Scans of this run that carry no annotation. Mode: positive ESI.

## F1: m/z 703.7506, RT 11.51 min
703.7545, 100 | 666.9742, 46 | 401.2757, 37 | 497.3345, 35 | 301.2234, 34 |
90.9829, 32 | 158.9693, 31 | 592.9782, 30 | 524.8739, 30 | 670.7848, 27

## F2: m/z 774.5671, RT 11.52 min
774.5690, 100 | 726.2028, 36 | 726.5364, 26 | 725.5303, 22 | 725.8685, 22 |
726.8602, 7 | 453.3217, 5 | 117.0992, 5 | 754.8846, 5 | 438.2978, 4

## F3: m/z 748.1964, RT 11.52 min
725.8679, 100 | 725.5302, 79 | 726.2032, 62 | 726.5349, 25 | 727.2071, 13 |
726.8748, 10 | 706.1848, 7 | 725.9818, 6 | 714.7618, 6 | 725.7726, 6

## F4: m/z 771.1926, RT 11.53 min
725.8655, 100 | 725.5342, 64 | 726.2037, 64 | 726.5338, 36 | 726.8672, 12 |
727.2068, 9 | 769.5731, 9 | 380.2620, 8 | 482.3397, 8 | 117.0960, 7

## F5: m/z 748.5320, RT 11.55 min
725.8703, 100 | 725.5366, 74 | 726.2010, 51 | 726.5342, 36 | 745.2159, 12 |
744.8813, 10 | 726.8846, 8 | 745.5494, 7 | 727.2079, 7 | 725.9620, 7

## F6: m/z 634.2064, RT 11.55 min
634.2073, 100 | 366.2528, 29 | 569.3945, 29 | 355.0102, 28 | 533.8756, 28 |
435.2791, 26 | 518.8743, 24 | 164.9283, 22 | 517.3854, 22 | 438.3080, 21

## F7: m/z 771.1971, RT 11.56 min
725.8703, 100 | 725.5358, 66 | 726.1995, 53 | 726.5391, 32 | 726.8752, 18 |
172.1163, 12 | 728.0126, 8 | 737.5357, 7 | 725.7671, 7 | 409.7916, 7

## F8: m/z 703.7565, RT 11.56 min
703.7561, 100 | 701.5332, 33 | 701.8547, 24 | 255.1617, 23 | 255.0786, 23 |
402.9414, 18 | 693.4797, 18 | 373.2523, 16 | 166.0982, 16 | 468.8218, 16

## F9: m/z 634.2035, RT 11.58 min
634.2028, 100 | 158.9687, 24 | 589.4951, 20 | 559.1115, 19 | 631.4545, 19 |
366.2473, 19 | 474.3197, 19 | 600.2106, 19 | 438.7931, 18 | 607.4385, 18

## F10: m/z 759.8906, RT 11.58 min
759.8930, 100 | 740.2161, 11 | 740.5508, 9 | 179.1247, 6 | 360.2305, 5 |
740.8742, 4 | 741.2146, 4 | 373.2577, 4 | 692.7438, 4 | 726.2779, 3

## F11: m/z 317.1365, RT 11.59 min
317.1339, 100 | 315.1976, 30 | 124.0437, 27 | 191.9585, 19 | 236.9641, 18 |
177.0474, 17 | 248.1938, 17 | 175.0454, 16 | 212.1141, 16 | 181.0803, 16

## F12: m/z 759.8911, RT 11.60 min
759.8900, 100 | 402.2758, 8 | 740.8840, 7 | 433.3010, 6 | 740.2072, 6 |
740.5289, 6 | 525.3668, 6 | 612.4383, 6 | 721.0251, 5 | 699.5043, 5

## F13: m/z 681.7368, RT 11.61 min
681.7367, 100 | 678.7311, 18 | 679.4896, 15 | 343.2409, 11 | 490.3336, 11 |
678.2213, 11 | 151.0914, 10 | 133.0950, 10 | 432.2915, 10 | 644.9661, 9

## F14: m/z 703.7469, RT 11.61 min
703.7526, 100 | 702.1661, 27 | 701.4670, 22 | 315.2157, 20 | 702.2307, 19 |
671.2193, 18 | 99.0827, 18 | 389.2600, 18 | 655.9838, 17 | 701.7935, 17

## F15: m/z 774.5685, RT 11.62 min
774.5676, 100 | 725.8677, 18 | 726.2000, 14 | 725.5308, 11 | 726.5328, 7 |
496.3519, 3 | 569.4130, 3 | 366.2432, 2 | 511.3526, 2 | 726.8733, 2

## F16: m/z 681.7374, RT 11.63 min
681.7365, 100 | 197.1217, 13 | 547.3895, 12 | 425.2802, 10 | 343.2387, 9 |
397.9514, 9 | 529.5325, 9 | 202.1298, 8 | 307.1853, 8 | 345.2245, 8

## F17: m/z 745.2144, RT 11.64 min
745.2160, 100 | 725.8677, 69 | 725.5300, 57 | 726.2067, 34 | 726.5395, 11 |
726.8766, 8 | 175.1479, 7 | 725.6517, 7 | 741.7055, 7 | 447.3240, 6

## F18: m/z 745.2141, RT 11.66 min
745.2164, 100 | 726.1987, 17 | 725.5275, 14 | 725.8660, 13 | 726.5313, 7 |
438.3051, 6 | 725.9936, 6 | 699.5047, 5 | 621.4575, 5 | 380.7626, 5

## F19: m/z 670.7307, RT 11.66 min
670.7292, 100 | 410.2894, 17 | 504.3602, 13 | 163.0072, 12 | 667.4562, 12 |
667.2406, 11 | 668.4554, 11 | 115.0827, 10 | 259.2703, 10 | 387.9255, 9

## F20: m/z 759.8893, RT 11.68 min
759.8898, 100 | 467.3313, 3 | 496.3614, 2 | 438.3039, 2 | 518.8646, 2 |
409.2842, 2 | 489.3429, 2 | 408.7800, 2 | 505.3557, 2 | 375.2538, 2

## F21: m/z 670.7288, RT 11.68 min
670.7318, 100 | 667.4847, 15 | 668.4379, 12 | 470.3217, 12 | 491.3386, 10 |
439.8127, 8 | 381.2499, 8 | 667.4389, 8 | 401.2861, 7 | 345.2319, 7

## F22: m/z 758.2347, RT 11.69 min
409.2847, 100 | 467.3365, 60 | 737.5332, 48 | 315.2009, 45 | 429.3086, 42 |
186.1378, 42 | 460.8230, 40 | 351.2480, 38 | 576.4291, 37 | 117.0991, 34

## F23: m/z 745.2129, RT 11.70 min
745.2137, 100 | 467.3294, 5 | 725.8666, 4 | 725.5287, 4 | 438.3144, 3 |
447.3138, 3 | 467.8270, 3 | 409.2901, 2 | 525.8772, 2 | 505.3538, 2

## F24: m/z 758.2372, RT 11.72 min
409.2860, 100 | 460.3266, 95 | 431.2988, 79 | 438.8102, 71 | 740.5184, 67 |
438.3066, 64 | 489.3593, 60 | 491.3421, 58 | 518.3597, 53 | 373.2577, 52

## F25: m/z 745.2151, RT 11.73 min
745.2166, 100 | 725.5361, 3 | 389.2682, 3 | 563.4005, 3 | 525.3780, 2 |
726.2010, 2 | 409.2883, 2 | 725.8658, 2 | 496.3538, 2 | 380.2663, 2

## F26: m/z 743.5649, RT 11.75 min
496.3490, 100 | 409.2844, 93 | 467.3371, 92 | 409.7893, 69 | 737.5326, 61 |
740.7774, 56 | 351.2427, 55 | 525.3779, 54 | 447.3087, 52 | 438.3051, 50

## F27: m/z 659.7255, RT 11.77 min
659.7251, 100 | 453.3124, 10 | 644.9573, 8 | 388.7528, 8 | 482.3379, 8 |
502.5020, 8 | 473.9913, 8 | 315.2022, 7 | 468.3168, 7 | 584.4001, 7

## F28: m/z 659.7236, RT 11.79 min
659.7230, 100 | 526.3638, 14 | 461.3093, 10 | 495.3706, 10 | 155.9392, 9 |
144.0954, 9 | 531.3779, 9 | 513.6961, 9 | 221.0124, 9 | 637.4518, 9

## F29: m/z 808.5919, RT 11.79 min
808.5936, 100 | 759.8923, 38 | 760.2246, 15 | 759.5551, 13 | 186.1314, 12 |
760.5524, 11 | 744.8832, 11 | 760.8906, 10 | 417.7809, 9 | 745.2275, 8

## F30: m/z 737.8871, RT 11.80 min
467.3333, 100 | 389.2731, 73 | 438.3090, 72 | 409.2859, 62 | 186.1315, 61 |
525.8820, 58 | 496.3608, 49 | 331.2218, 47 | 380.7737, 47 | 380.2677, 44

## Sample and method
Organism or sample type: Mus musculus
Acquired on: maXis
Sample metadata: time: day after treatment: d14; material: feces; treatment stage: Post-treatment; treatment: drinking water only (control); method: C18 reverse phase, positive ESI LC-MS/MS
Repository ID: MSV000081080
